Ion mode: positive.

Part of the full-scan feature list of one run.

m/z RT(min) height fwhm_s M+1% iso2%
685.210 17.20 2.4e1 3 - -
553.537 17.21 3.6e1 3 - -
638.666 17.21 3.4e1 5 - -
661.631 17.21 3.0e1 5 - -
496.476 17.21 2.1e1 3 - -
273.168 17.22 4.6e1 13 - -
443.331 17.22 4.4e1 11 - -
550.532 17.22 4.2e1 17 - -
666.650 17.22 3.7e1 4 - -
560.509 17.22 3.7e1 3 - -
561.520 17.22 2.7e1 5 - -
103.957 17.22 2.5e1 10 - -
523.501 17.22 2.2e1 9 - -
968.619 17.22 1.5e1 3 - -
660.638 17.22 4.2e1 8 - -
536.511 17.22 3.9e1 5 - -
617.578 17.22 3.8e1 4 - -
692.678 17.22 3.8e1 8 - -
577.540 17.22 3.3e1 4 - -
656.619 17.22 2.7e1 5 - -
619.435 17.22 2.0e1 5 - -
519.448 17.22 1.5e1 6 - -
487.367 17.23 3.2e1 4 - -
663.652 17.23 2.9e1 5 - -
563.525 17.23 2.5e1 5 - -
669.622 17.23 2.0e1 7 - -
102.091 17.23 1.8e1 6 - -
399.310 17.24 4.8e1 14 - -
632.618 17.24 4.6e1 5 - -
690.680 17.24 3.9e1 4 - -
664.662 17.24 3.9e1 8 - -
633.593 17.24 3.7e1 4 - -
540.549 17.24 3.3e1 3 - -
630.587 17.24 3.3e1 8 - -
637.638 17.24 2.6e1 6 - -
229.143 17.24 2.2e1 3 - -
605.566 17.25 4.2e1 3 - -
554.573 17.25 3.7e1 6 37 -
391.289 17.25 2.4e1 5 - -
747.335 17.25 8.2e0 4 - -
273.171 17.26 4.4e1 13 - -
676.643 17.26 4.1e1 5 - -
887.479 17.26 2.1e1 3 - -
173.081 17.26 1.2e1 4 - -
484.481 17.26 1.1e1 5 - -
566.557 17.27 4.8e1 6 - -
355.282 17.27 3.6e1 5 - -
522.508 17.27 2.8e1 5 - -
645.620 17.27 2.3e1 4 - -
498.511 17.27 1.4e1 4 - -
707.504 17.27 1.2e1 5 - -
467.424 17.27 1.0e1 3 - -
646.627 17.28 4.2e1 8 - -
217.105 17.28 2.8e1 8 - -
553.546 17.28 2.7e1 10 - -
520.480 17.28 2.0e1 12 - -
613.521 17.28 3.5e1 6 - -
624.647 17.28 3.2e1 5 - -
526.529 17.28 3.1e1 4 - -
265.967 17.28 2.5e1 3 - -
623.625 17.28 2.4e1 5 - -
158.971 17.28 2.3e1 5 - -
507.471 17.28 1.7e1 2 - -
571.484 17.28 1.7e1 3 - -
504.442 17.28 1.4e1 3 - -
491.427 17.28 1.1e1 8 - -
646.611 17.29 4.4e1 6 - -
593.575 17.29 4.1e1 20 - -
562.517 17.29 3.4e1 5 - -
595.569 17.29 3.2e1 6 - -
103.956 17.29 2.3e1 5 - -
129.991 17.29 1.9e1 3 - -
570.583 17.29 1.7e1 3 - -
855.411 17.29 1.0e1 6 - -
577.548 17.30 4.2e1 6 - -
536.517 17.30 3.5e1 3 - -
589.531 17.30 3.4e1 4 - -
565.549 17.30 3.2e1 10 - -
702.673 17.30 2.8e1 5 - -
519.462 17.30 1.3e1 4 - -
868.433 17.30 1.1e1 6 - -
527.442 17.30 1.1e1 4 - -
550.523 17.31 4.1e1 4 - -
562.534 17.31 3.5e1 7 - -
621.603 17.32 3.6e1 13 - -
603.554 17.32 3.4e1 8 - -
629.572 17.32 2.9e1 7 - -
523.485 17.32 2.6e1 3 - -
611.609 17.32 2.4e1 3 - -
586.508 17.32 2.3e1 3 - -
693.676 17.32 2.0e1 4 - -
496.471 17.32 1.7e1 5 - -
182.192 17.33 3.7e1 4 - -
536.506 17.33 2.7e1 3 - -
955.610 17.33 2.3e1 4 70 -
566.567 17.33 4.9e1 5 - -
535.513 17.33 2.5e1 6 - -
466.419 17.33 1.6e1 5 - -
399.305 17.34 4.1e1 6 - -
413.268 17.34 3.1e1 5 - -
643.574 17.34 3.0e1 4 - -
579.561 17.34 2.9e1 4 - -
520.490 17.34 2.1e1 8 - -
612.651 17.34 1.6e1 6 - -
968.602 17.34 9.1e0 6 - -
149.934 17.34 9.1e0 4 - -
554.571 17.35 4.3e1 5 - -
522.496 17.35 2.3e1 6 - -
561.506 17.35 2.2e1 6 - -
867.444 17.35 1.5e1 5 - -
408.370 17.35 1.5e1 5 - -
607.582 17.36 4.3e1 8 - -
548.507 17.36 3.9e1 6 - -
217.108 17.36 2.8e1 7 - -
716.681 17.36 2.1e1 5 - -
112.088 17.36 1.7e1 7 - -
894.477 17.36 1.5e1 2 - -
393.297 17.36 1.2e1 5 - -
136.024 17.36 1.0e1 12 - -
688.661 17.37 3.7e1 6 - -
534.503 17.37 2.7e1 17 - -
158.968 17.37 2.0e1 4 - -
521.470 17.37 2.0e1 4 - -
596.616 17.38 3.9e1 5 - -
602.558 17.38 3.7e1 9 - -
536.519 17.38 3.2e1 4 - -
611.630 17.38 2.1e1 3 - -
537.510 17.38 1.9e1 9 - -
557.486 17.38 1.7e1 6 - -
146.985 17.39 4.5e1 4 - -
660.645 17.39 3.5e1 7 - -
954.625 17.39 3.1e1 6 - -
626.621 17.39 3.1e1 3 - -
787.372 17.39 2.6e1 3 - -
627.554 17.39 2.2e1 4 - -
597.607 17.39 2.0e1 5 - -
441.296 17.39 1.2e1 3 - -
650.654 17.39 4.7e1 9 - -
604.580 17.39 4.7e1 8 - -
660.630 17.39 3.9e1 7 - -
633.599 17.39 3.2e1 10 - -
577.538 17.39 2.7e1 8 - -
655.601 17.39 2.0e1 5 - -
506.472 17.39 1.5e1 6 - -
112.112 17.39 1.1e1 4 - -
505.425 17.39 1.0e1 4 - -
566.566 17.40 4.7e1 5 - -
607.591 17.40 3.8e1 5 - -
575.523 17.40 2.9e1 4 - -
672.630 17.40 2.9e1 4 - -
630.593 17.41 3.8e1 5 - -
510.492 17.41 2.6e1 2 - -
539.518 17.41 2.3e1 6 - -
586.533 17.41 2.3e1 8 - -
827.390 17.41 2.0e1 5 - -
578.556 17.42 4.4e1 4 - -
524.519 17.42 3.2e1 3 - -
548.516 17.43 2.9e1 3 - -
623.612 17.43 2.9e1 8 - -
522.506 17.43 2.8e1 7 - -
905.517 17.43 2.7e1 6 - -
553.549 17.44 2.3e1 6 - -
438.388 17.44 1.1e1 5 - -
111.020 17.44 1.0e1 4 - -
576.551 17.44 4.1e1 6 - -
796.850 17.44 2.7e1 3 - -
774.464 17.45 4.5e1 5 - -
146.981 17.45 4.3e1 4 - -
1505.964 17.45 4.1e1 3 - -
708.417 17.45 3.7e1 5 - -
529.388 17.45 3.6e1 5 - -
1641.005 17.45 2.6e1 3 - -
698.631 17.45 1.6e1 7 - -
625.330 17.46 3.1e1 4 - -
702.435 17.46 2.5e1 3 - -
628.580 17.46 2.5e1 5 - -
732.733 17.46 2.0e1 2 - -
619.595 17.47 4.3e1 6 - -
727.334 17.47 3.1e1 4 - -
663.649 17.47 2.1e1 5 - -
679.692 17.47 1.8e1 5 - -
904.515 17.48 4.8e1 5 - -
676.673 17.48 4.2e1 4 - -
674.656 17.48 3.1e1 7 - -
934.505 17.48 2.1e1 4 - -
498.509 17.48 1.3e1 5 - -
273.173 17.49 4.3e1 5 - -
538.534 17.49 4.2e1 11 51 -
664.665 17.49 3.7e1 6 - -
617.582 17.49 2.9e1 9 - -
682.627 17.49 2.2e1 5 - -
540.552 17.50 3.1e1 5 - -
656.609 17.50 2.5e1 5 - -
522.493 17.50 2.1e1 7 - -
391.284 17.50 2.1e1 4 - -
528.551 17.50 1.4e1 5 - -
624.624 17.50 4.4e1 10 - -
548.506 17.50 3.7e1 5 - -
638.636 17.50 3.5e1 4 - -
443.343 17.50 2.5e1 5 - -
714.667 17.50 2.0e1 4 - -
590.557 17.51 4.9e1 17 - -
550.534 17.51 4.5e1 2 - -
648.638 17.51 4.4e1 3 - -
577.550 17.51 3.3e1 11 - -
536.519 17.51 3.0e1 6 - -
633.588 17.51 3.0e1 6 - -
567.565 17.51 2.6e1 4 - -
124.087 17.51 1.6e1 5 - -
650.649 17.52 5.0e1 5 - -
636.637 17.52 4.9e1 19 - -
568.572 17.52 4.2e1 6 39 -
524.514 17.52 3.3e1 7 - -
548.519 17.52 3.2e1 8 - -
631.572 17.52 3.2e1 4 - -
560.505 17.52 2.6e1 7 - -
574.539 17.52 2.6e1 4 - -
609.610 17.53 3.9e1 6 - -
678.672 17.53 3.7e1 8 - -
660.629 17.53 3.6e1 6 - -
579.563 17.53 3.6e1 10 - -
593.563 17.53 3.5e1 4 - -
635.624 17.53 3.3e1 9 - -
563.537 17.53 2.5e1 5 - -
732.720 17.53 2.1e1 5 - -
585.490 17.53 1.7e1 5 - -
616.572 17.54 4.5e1 5 - -
562.530 17.54 4.0e1 14 - -
540.538 17.54 3.7e1 3 - -
596.613 17.54 3.4e1 6 - -
680.679 17.54 3.1e1 7 - -
534.498 17.54 2.9e1 5 - -
217.108 17.54 2.5e1 6 - -
508.482 17.54 1.9e1 9 - -
521.468 17.54 1.5e1 3 - -
517.446 17.54 1.1e1 4 - -
595.591 17.55 3.2e1 4 - -
694.670 17.55 2.8e1 7 - -
509.478 17.55 1.6e1 3 - -
273.168 17.55 4.3e1 9 - -
630.585 17.55 3.6e1 11 - -
561.524 17.55 2.5e1 6 - -
525.512 17.55 1.6e1 7 - -
149.933 17.55 1.4e1 5 - -
182.190 17.56 4.3e1 4 - -
129.988 17.56 2.3e1 5 - -
546.502 17.56 2.1e1 5 - -
525.504 17.56 1.9e1 8 - -
605.577 17.57 3.6e1 3 - -
603.556 17.57 2.9e1 5 - -
658.617 17.58 3.6e1 4 - -
413.264 17.58 2.8e1 4 - -
215.130 17.59 2.4e1 21 - -
443.340 17.59 2.0e1 8 - -
173.077 17.59 1.5e1 3 - -
145.986 17.60 3.1e1 6 - -
546.485 17.60 1.9e1 4 - -
232.010 17.60 1.3e1 3 - -
522.500 17.61 2.8e1 4 - -
539.528 17.61 2.6e1 5 - -
853.469 17.61 2.1e1 3 - -
634.864 17.62 3.2e1 5 - -
628.570 17.62 2.6e1 5 - -
544.478 17.62 2.1e1 3 - -
722.702 17.62 2.1e1 4 - -
870.771 17.62 1.4e1 6 - -
802.791 17.63 3.2e1 4 - -
827.380 17.63 1.6e1 2 - -
580.579 17.64 5.0e1 6 - -
607.585 17.64 4.4e1 5 - -
469.915 17.64 3.5e1 4 - -
597.594 17.64 2.8e1 4 - -
673.888 17.64 2.5e1 5 - -
605.907 17.64 2.4e1 4 - -
799.521 17.64 1.9e1 3 - -
447.909 17.64 9.1e0 3 - -
566.885 17.65 4.1e1 6 - -
645.589 17.65 3.3e1 10 - -
503.433 17.65 1.3e1 4 - -
970.692 17.65 7.4e0 6 - -
591.555 17.66 4.3e1 10 - -
688.655 17.66 4.3e1 4 - -
678.656 17.66 3.7e1 6 - -
401.939 17.66 2.4e1 8 - -
809.855 17.66 1.4e1 4 - -
620.600 17.66 5.0e1 7 - -
662.647 17.66 4.6e1 5 - -
596.609 17.66 4.4e1 5 - -
498.905 17.66 3.9e1 4 - -
623.625 17.66 3.9e1 5 - -
682.648 17.66 3.1e1 9 - -
614.549 17.66 3.0e1 4 - -
326.879 17.66 2.6e1 10 - -
546.501 17.66 2.5e1 5 - -
675.628 17.66 2.4e1 3 - -
559.494 17.66 1.6e1 4 - -
630.597 17.67 4.7e1 7 - -
579.557 17.67 3.9e1 5 - -
576.544 17.68 4.2e1 3 - -
666.683 17.68 3.7e1 6 - -
668.635 17.68 3.2e1 5 - -
521.475 17.68 2.7e1 6 - -
217.104 17.68 2.7e1 9 - -
516.461 17.68 1.1e1 5 - -
729.641 17.68 1.1e1 6 - -
538.530 17.69 3.8e1 3 - -
526.534 17.69 2.7e1 6 - -
520.493 17.69 1.8e1 5 - -
498.510 17.69 1.7e1 5 - -
642.602 17.70 4.2e1 7 - -
605.567 17.70 3.3e1 3 - -
567.562 17.70 3.3e1 7 - -
603.553 17.71 4.3e1 10 - -
522.489 17.71 3.4e1 6 - -
588.545 17.71 3.4e1 4 - -
703.645 17.71 1.8e1 4 - -
478.438 17.71 9.1e0 6 - -
618.590 17.72 5.0e1 11 - -
602.560 17.72 3.5e1 5 - -
561.495 17.72 2.7e1 7 - -
560.508 17.72 2.5e1 6 - -
684.637 17.72 2.3e1 5 - -
734.772 17.72 2.2e1 4 - -
393.308 17.72 1.2e1 4 - -
575.519 17.72 4.3e1 6 - -
548.514 17.72 3.4e1 5 - -
413.270 17.72 2.7e1 5 - -
679.670 17.72 2.1e1 3 - -
576.539 17.73 4.4e1 5 - -
563.525 17.73 4.3e1 4 - -
616.561 17.73 3.3e1 5 - -
670.619 17.73 3.0e1 9 - -
129.987 17.73 2.5e1 8 - -
534.500 17.73 2.5e1 9 - -
539.526 17.73 2.1e1 5 - -
655.589 17.73 1.9e1 5 - -
962.601 17.73 1.9e1 4 - -
662.664 17.74 4.8e1 7 - -
583.588 17.74 2.6e1 4 - -
535.486 17.74 2.3e1 10 - -
572.512 17.74 2.1e1 6 - -
443.334 17.74 1.5e1 3 - -
331.207 17.74 1.2e1 4 - -
304.981 17.74 1.0e1 5 - -
145.988 17.75 2.7e1 3 - -
537.521 17.75 2.6e1 5 - -
391.293 17.75 1.2e1 3 - -
632.596 17.76 4.8e1 4 - -
540.551 17.76 4.8e1 10 - -
652.655 17.76 3.3e1 5 - -
631.589 17.77 4.4e1 9 - -
635.608 17.77 4.1e1 5 - -
561.508 17.77 3.4e1 4 - -
641.563 17.77 2.7e1 3 - -
533.467 17.77 2.1e1 6 - -
510.512 17.77 1.9e1 3 - -
705.688 17.77 1.8e1 3 - -
636.644 17.77 4.9e1 2 - -
565.544 17.77 4.0e1 4 - -
583.475 17.77 1.9e1 5 - -
649.634 17.78 3.3e1 4 - -
413.280 17.78 2.3e1 3 - -
339.347 17.78 2.1e1 4 - -
554.554 17.79 4.4e1 5 - -
633.599 17.79 2.8e1 5 - -
742.694 17.79 1.7e1 4 - -
178.991 17.82 3.2e1 3 - -
108.961 17.83 2.6e1 4 - -
112.963 17.83 4.6e1 2 - -
195.991 17.83 2.3e1 5 - -
176.973 17.85 2.2e1 4 - -
130.006 17.86 1.7e1 3 - -
358.810 17.87 4.7e1 4 - -
124.959 17.87 2.6e1 5 - -
214.890 17.87 2.5e1 3 - -
576.655 17.87 1.1e1 3 - -
314.821 17.88 2.6e1 5 - -
288.877 17.88 6.9e0 4 - -
133.930 17.88 4.5e1 4 - -
398.750 17.88 1.4e1 4 - -
362.777 17.88 1.2e1 4 - -
320.879 17.90 3.2e1 3 - -
509.711 17.90 1.1e1 3 - -
145.931 17.91 4.6e1 4 - -
420.790 17.91 4.3e1 4 - -
148.470 17.91 1.2e1 5 - -
538.735 17.92 1.0e1 5 - -
109.019 17.94 2.1e1 3 - -
110.519 17.94 3.9e1 13 - -
454.782 17.94 1.4e1 7 - -
122.964 17.94 1.2e1 4 - -
125.469 17.94 9.1e0 4 - -
423.786 17.94 8.1e0 5 - -
156.967 17.95 4.8e1 6 - -
180.992 17.95 2.1e1 4 - -
140.995 17.95 1.6e1 3 - -
163.997 17.95 1.4e1 4 - -
304.887 17.96 5.0e1 5 - -
140.962 17.96 3.1e1 6 - -
144.983 17.96 2.9e1 7 - -
